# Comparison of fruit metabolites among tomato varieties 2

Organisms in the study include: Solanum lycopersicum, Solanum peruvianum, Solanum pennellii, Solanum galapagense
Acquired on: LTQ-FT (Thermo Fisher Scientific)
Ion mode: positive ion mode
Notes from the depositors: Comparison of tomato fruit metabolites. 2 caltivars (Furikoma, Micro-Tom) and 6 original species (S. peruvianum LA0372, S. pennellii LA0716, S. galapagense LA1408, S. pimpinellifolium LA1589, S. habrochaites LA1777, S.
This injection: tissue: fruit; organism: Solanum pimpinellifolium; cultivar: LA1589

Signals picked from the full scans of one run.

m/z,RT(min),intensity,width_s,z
524.380,39.01,4.5e3,15,-
308.001,39.04,2.1e4,16,-
253.086,39.04,1.9e4,51,-
818.414,39.04,1.4e4,65,-
1495.773,39.07,1.1e4,13,-
143.118,39.10,1.7e4,26,-
377.046,39.10,8.0e3,19,-
1123.645,39.10,7.5e3,13,-
609.241,39.10,6.2e3,46,-
236.184,39.13,8.3e4,24,-
266.233,39.13,3.4e4,26,-
1037.594,39.13,1.7e4,7,-
313.238,39.19,1.6e4,8,-
745.558,39.19,8.1e3,17,-
378.020,39.19,5.7e3,21,-
381.036,39.23,2.6e4,43,-
311.222,39.23,2.6e4,10,-
433.259,39.23,1.8e4,8,-
810.604,39.23,7.8e3,12,-
1141.661,39.26,1.2e4,37,-
327.271,39.26,9.4e3,12,-
609.313,39.26,7.9e3,21,-
759.601,39.26,5.9e3,15,-
309.998,39.29,2.1e4,18,-
382.030,39.29,1.9e4,21,-
810.382,39.29,1.3e4,27,-
834.525,39.29,8.2e3,19,-
761.579,39.32,1.1e4,14,-
610.304,39.32,8.0e3,20,-
671.466,39.32,7.7e3,12,-
377.042,39.35,9.3e4,43,-
1118.687,39.35,1.1e4,23,-
1495.776,39.39,1.1e4,14,-
380.041,39.39,6.6e3,35,-
545.945,39.42,8.6e3,14,-
1139.613,39.42,6.5e3,34,-
236.184,39.45,7.8e4,14,-
1102.664,39.45,9.7e3,55,-
379.039,39.48,8.6e4,68,-
224.186,39.48,1.0e4,15,-
540.956,39.48,8.3e3,33,-
198.185,39.48,7.1e3,19,-
142.098,39.51,2.6e4,17,-
239.212,39.51,1.2e4,55,-
236.184,39.59,8.3e4,8,-
520.311,39.62,1.1e4,9,-
381.036,39.64,2.7e4,25,-
540.621,39.64,9.4e3,27,-
541.275,39.64,8.1e3,27,-
223.380,39.64,6.9e3,14,-
1128.618,39.67,3.4e4,11,1
309.998,39.67,2.1e4,34,-
811.384,39.67,9.1e3,20,-
844.536,39.69,1.2e4,33,-
522.284,39.72,3.6e4,16,-
382.030,39.72,1.6e4,31,-
521.358,39.72,9.0e3,13,-
609.340,39.72,5.4e3,11,-
377.042,39.77,8.8e4,30,-
266.233,39.77,3.0e4,35,-
784.567,39.77,9.7e3,30,-
1118.687,39.77,9.4e3,17,-
758.587,39.80,2.1e4,183,-
142.098,39.80,1.8e4,13,-
143.118,39.80,8.5e3,23,-
760.560,39.80,5.6e3,10,-
380.037,39.83,8.6e3,41,-
811.441,39.83,5.7e3,11,-
609.292,39.85,3.2e4,13,-
541.616,39.85,1.1e4,41,-
376.049,39.85,6.1e3,33,-
610.214,39.88,9.2e3,79,-
235.176,39.88,8.7e3,25,-
287.650,39.93,1.5e4,8,-
907.583,39.96,2.6e4,11,1
454.309,39.96,6.4e3,10,-
311.222,39.98,5.9e4,14,-
878.542,40.01,1.4e4,23,-
311.219,40.01,1.1e4,12,-
810.937,40.01,1.1e4,111,-
236.184,40.04,7.9e4,18,-
249.206,40.04,2.7e4,40,-
540.604,40.04,1.7e4,60,-
818.916,40.04,1.4e4,50,-
810.884,40.04,1.4e4,26,-
338.342,40.07,1.3e4,12,-
239.212,40.09,1.0e4,29,-
380.042,40.09,6.9e3,23,-
810.451,40.09,6.1e3,14,-
541.282,40.12,3.7e4,206,-
915.527,40.12,2.4e4,7,-
142.098,40.12,1.6e4,16,-
1495.770,40.12,1.2e4,37,-
1102.661,40.12,8.3e3,11,-
759.591,40.16,1.0e4,100,-
609.240,40.16,6.5e3,32,-
377.042,40.19,8.2e4,23,-
740.524,40.19,1.7e4,204,-
1125.687,40.19,1.5e4,28,-
818.414,40.19,1.4e4,38,-
812.420,40.19,9.4e3,14,-
836.494,40.22,2.9e4,11,1
540.621,40.22,9.3e3,36,-
1124.641,40.22,7.1e3,24,-
376.023,40.22,6.6e3,54,-
381.036,40.25,2.3e4,16,-
778.542,40.25,1.1e4,28,-
382.030,40.28,1.8e4,102,-
744.555,40.31,1.9e4,184,1
758.599,40.31,1.1e4,62,-
480.321,40.31,8.5e3,10,-
1253.536,40.34,1.2e4,56,-
480.302,40.36,5.2e4,12,1
1118.684,40.36,8.6e3,21,-
609.310,40.36,6.6e3,54,-
758.553,40.39,4.5e4,462,-
142.097,40.39,2.0e4,12,-
249.206,40.42,2.5e4,9,-
540.938,40.42,1.5e4,33,-
1101.737,40.42,7.1e3,19,-
1120.734,40.45,9.0e3,23,-
239.212,40.48,1.1e4,44,-
610.296,40.51,1.4e4,21,-
253.086,40.51,1.3e4,54,-
811.401,40.54,9.2e3,22,-
540.604,40.57,1.5e4,21,-
836.495,40.57,9.1e3,8,-
1036.612,40.60,1.1e4,12,-
379.030,40.60,5.5e3,20,-
378.020,40.60,5.4e3,10,-
494.325,40.64,1.6e4,13,-
143.118,40.64,9.6e3,19,-
758.615,40.64,8.7e3,8,-
249.206,40.67,2.6e4,13,-
1124.645,40.67,9.9e3,28,-
1102.658,40.67,8.8e3,10,-
469.347,40.67,8.8e3,54,-
378.046,40.71,1.1e4,26,-
761.583,40.71,9.8e3,21,-
784.570,40.73,8.2e3,15,-
610.212,40.73,7.4e3,24,-
235.176,40.73,7.4e3,39,-
810.570,40.73,4.6e3,7,-
759.557,40.77,2.6e4,118,-
381.036,40.77,2.4e4,42,-
380.042,40.77,7.4e3,35,-
142.098,40.80,1.3e4,19,-
810.450,40.80,5.7e3,16,-
484.416,40.83,1.6e4,11,-
377.046,40.86,8.4e3,30,-
249.206,40.89,2.5e4,18,-
345.282,40.89,1.1e4,56,-
698.485,40.89,1.1e4,21,-
534.365,40.89,1.0e4,9,-
541.275,40.89,8.0e3,17,-
517.338,40.92,2.4e4,9,-
339.345,40.92,1.4e4,32,-
810.950,40.92,6.1e3,14,-
1139.613,40.92,4.9e3,13,-
810.382,40.98,1.4e4,47,2
541.617,40.98,1.4e4,50,-
338.342,41.01,5.3e4,28,-
760.578,41.01,4.4e4,302,-
540.604,41.01,1.2e4,18,-
759.591,41.01,1.1e4,69,-
311.995,41.01,9.3e3,11,-
143.060,41.04,1.0e4,12,-
198.185,41.04,9.7e3,49,-
266.233,41.07,2.9e4,61,-
833.521,41.09,1.6e4,103,-
327.272,41.09,1.0e4,37,-
671.466,41.09,7.6e3,16,-
760.515,41.09,7.3e3,14,-
311.222,41.12,3.2e4,8,-
919.498,41.12,1.8e4,12,-
540.935,41.12,1.1e4,33,-
540.956,41.15,9.8e3,39,-
480.316,41.17,1.0e4,10,-
376.023,41.17,7.6e3,36,-
480.302,41.20,3.3e4,14,-
812.419,41.20,1.2e4,15,-
377.032,41.20,6.0e3,10,-
377.042,41.23,8.7e4,97,-
236.184,41.23,8.4e4,9,-
381.036,41.23,2.7e4,14,-
1495.771,41.23,1.1e4,18,-
540.604,41.26,1.5e4,45,-
378.020,41.26,6.3e3,30,-
339.345,41.29,1.6e4,36,-
818.915,41.29,1.4e4,56,-
311.995,41.29,8.4e3,14,-
249.206,41.35,2.6e4,21,-
726.508,41.35,1.8e4,76,-
269.811,41.35,1.3e4,46,-
745.559,41.35,1.2e4,18,-
470.358,41.38,1.6e4,99,-
1118.687,41.38,1.0e4,114,-
380.042,41.38,6.4e3,16,-
293.211,41.41,2.3e4,9,-
788.511,41.41,1.2e4,32,-
746.462,41.44,1.5e4,26,-
611.275,41.44,6.7e3,20,-
878.542,41.47,1.9e4,23,-
539.619,41.47,1.2e4,17,-
378.045,41.47,1.1e4,29,-
249.206,41.51,2.6e4,15,-
239.212,41.51,1.3e4,22,-
1139.614,41.51,8.2e3,19,-
784.569,41.51,6.5e3,36,-
338.342,41.54,6.4e4,53,-
609.291,41.54,3.5e4,102,-
496.341,41.54,2.6e4,15,-
1103.706,41.54,1.6e4,73,-
540.939,41.54,1.5e4,71,-
359.738,41.54,1.3e4,15,-
269.808,41.54,9.9e3,12,-
697.436,41.54,4.2e3,15,-
308.001,41.57,2.8e4,125,-
810.397,41.57,2.6e4,97,-
381.036,41.57,2.3e4,19,-
1003.586,41.57,1.4e4,12,-
1021.598,41.57,1.4e4,12,-
810.937,41.57,1.1e4,46,-
224.186,41.57,9.9e3,15,-
758.587,41.61,2.3e4,151,-
1038.625,41.61,1.7e4,21,-
359.744,41.61,9.5e3,19,-
236.184,41.64,8.8e4,27,-
469.348,41.64,1.3e4,25,-
1495.783,41.64,1.2e4,12,-
391.284,41.67,7.1e3,8,-
249.206,41.70,2.3e4,21,-
782.570,41.70,1.5e4,219,-
239.212,41.70,1.2e4,42,-
271.188,41.70,7.8e3,17,-
700.491,41.70,6.7e3,15,-
378.020,41.73,6.5e3,31,-
1101.660,41.76,1.3e4,219,-
546.279,41.76,8.1e3,15,-
339.346,41.80,1.7e4,32,-
253.086,41.80,1.2e4,15,-
327.272,41.80,1.1e4,31,-
610.304,41.80,6.9e3,54,-
810.436,41.86,1.3e4,88,-
818.483,41.89,2.4e4,17,1
811.605,41.89,1.2e4,21,-
1253.533,41.89,9.2e3,36,-
609.309,41.92,7.0e3,15,-
380.041,41.92,5.7e3,27,-
759.557,41.95,2.5e4,39,-
539.618,41.95,1.5e4,24,-
142.098,41.95,1.4e4,8,-
376.049,41.95,5.0e3,9,-
1119.689,42.02,6.4e3,13,-
758.460,42.02,5.7e3,11,-
266.233,42.05,2.7e4,106,-
309.998,42.05,2.4e4,110,-
810.936,42.05,1.1e4,17,2
381.036,42.08,3.0e4,38,-
308.001,42.08,2.3e4,27,-
540.604,42.08,1.5e4,47,-
142.098,42.08,1.2e4,37,-
1102.665,42.08,9.6e3,115,-
760.559,42.08,8.4e3,37,-
249.206,42.11,2.6e4,11,-
1123.641,42.11,1.0e4,46,-
469.348,42.11,8.2e3,19,-
609.241,42.14,9.0e3,56,-
311.222,42.27,2.3e4,10,-
862.549,42.27,1.4e4,29,-
919.498,42.27,1.3e4,10,-
510.356,42.27,1.1e4,18,-
311.995,42.27,7.0e3,28,-
327.272,42.30,1.2e4,29,-
359.742,42.30,1.0e4,27,-
610.214,42.30,7.5e3,27,-
876.608,42.33,2.2e4,43,1
309.998,42.33,1.9e4,14,-
1495.776,42.33,1.5e4,16,-
671.466,42.33,1.4e4,24,-
345.282,42.33,1.3e4,25,-
811.401,42.33,1.2e4,46,-
770.571,42.33,1.1e4,58,-
236.184,42.37,9.1e4,29,-
878.542,42.37,4.0e4,20,1
541.282,42.37,3.5e4,22,-
539.625,42.37,1.4e4,41,-
215.848,42.37,9.9e3,18,-
253.086,42.37,9.1e3,14,-
380.042,42.37,7.3e3,28,-
810.381,42.40,1.3e4,37,-
1120.733,42.40,1.0e4,61,-
540.956,42.40,9.9e3,43,-
828.540,42.44,6.2e4,30,1
697.483,42.44,2.2e4,221,-
309.998,42.44,2.1e4,8,-
376.023,42.44,7.5e3,22,-
1123.718,42.44,6.6e3,20,-
758.507,42.44,6.4e3,29,-
381.036,42.47,2.6e4,10,-
236.177,42.47,7.5e3,24,-
592.450,42.50,7.0e4,10,-
700.492,42.50,1.2e4,45,-
1119.691,42.50,8.4e3,14,-
271.188,42.50,7.2e3,16,-
760.513,42.50,6.8e3,30,-
266.229,42.50,4.8e3,14,-
377.042,42.57,8.7e4,59,-
812.422,42.57,1.1e4,26,-
828.519,42.57,5.9e3,16,-
249.206,42.60,2.3e4,58,-
759.557,42.60,2.0e4,70,-
812.546,42.60,1.4e4,37,-
541.616,42.60,1.1e4,26,-
327.272,42.60,1.1e4,18,-
215.850,42.60,1.1e4,22,-
698.485,42.60,1.1e4,24,-
345.282,42.60,1.1e4,16,-
359.754,42.60,1.0e4,12,-
378.020,42.60,7.2e3,39,-
236.184,42.67,8.6e4,35,-
611.277,42.67,8.5e3,31,-
1124.647,42.70,1.0e4,61,-
759.591,42.70,9.9e3,20,-
540.621,42.70,9.2e3,58,-
810.937,42.70,9.1e3,11,-
382.030,42.73,2.0e4,90,-
237.187,42.79,1.1e4,26,-
610.296,42.79,8.5e3,15,-
308.001,42.82,2.2e4,48,-
380.042,42.85,8.9e3,9,-
1101.660,42.85,8.8e3,12,-
236.178,42.88,5.8e3,13,-
236.185,42.90,7.0e4,10,-
991.676,42.90,2.0e4,12,-
821.504,42.90,1.3e4,15,-
707.440,42.90,1.0e4,14,-
1104.619,42.93,3.6e4,17,1
760.558,42.93,7.3e3,14,-
309.998,42.96,2.1e4,32,-
804.505,42.96,1.5e4,26,-
770.571,42.96,7.2e3,22,-
496.353,42.99,2.5e4,18,1
782.518,42.99,1.7e4,21,-
820.500,43.02,2.7e4,25,-
892.567,43.02,1.5e4,10,-
744.557,43.02,1.1e4,28,-
540.604,43.07,1.6e4,16,-
818.917,43.10,7.1e3,9,-
308.001,43.12,2.0e4,6,-
811.400,43.12,1.0e4,31,-
381.036,43.15,2.5e4,57,-
985.581,43.15,1.3e4,14,-
295.227,43.17,2.3e4,8,-
311.995,43.17,8.6e3,23,-
540.956,43.17,8.0e3,25,-
758.600,43.20,8.0e3,10,-
235.183,43.22,4.9e4,6,-
541.282,43.22,3.4e4,61,-
522.370,43.22,1.6e4,18,-
309.998,43.25,2.6e4,45,-
308.001,43.25,2.1e4,8,-
316.285,43.25,1.6e4,15,-
698.487,43.25,8.5e3,12,-
522.364,43.28,4.5e4,17,1
379.043,43.28,7.6e3,38,-
1124.647,43.28,7.4e3,14,-
239.212,43.31,1.2e4,35,-
1139.616,43.31,9.5e3,24,-
376.023,43.31,7.0e3,35,-
236.177,43.31,6.5e3,17,-
1130.633,43.33,1.7e4,15,-
1495.783,43.33,1.2e4,17,-
1102.664,43.33,8.1e3,8,-
522.378,43.33,6.8e3,15,-
1132.743,43.36,1.1e4,27,-
470.358,43.39,9.6e3,17,-
345.282,43.42,1.4e4,60,-
775.555,43.42,1.3e4,28,-
818.916,43.42,1.1e4,16,-
1119.689,43.42,6.3e3,14,-
776.509,43.42,5.9e3,13,-
1120.735,43.45,1.3e4,59,-
380.042,43.45,9.9e3,50,-
469.347,43.45,8.7e3,59,-
377.042,43.48,9.0e4,49,-
266.233,43.48,2.9e4,25,-
488.272,43.48,2.5e4,37,-
957.065,43.48,1.3e4,15,-
938.568,43.48,9.7e3,33,-
541.275,43.48,7.9e3,32,-
308.001,43.51,2.7e4,84,-
295.225,43.51,2.6e4,15,-
249.206,43.51,2.2e4,40,-
954.590,43.51,1.4e4,29,-
654.511,43.51,1.3e4,33,-
959.572,43.51,1.2e4,31,-
381.036,43.54,2.2e4,9,-
775.519,43.54,2.1e4,50,-
382.030,43.54,1.7e4,36,-
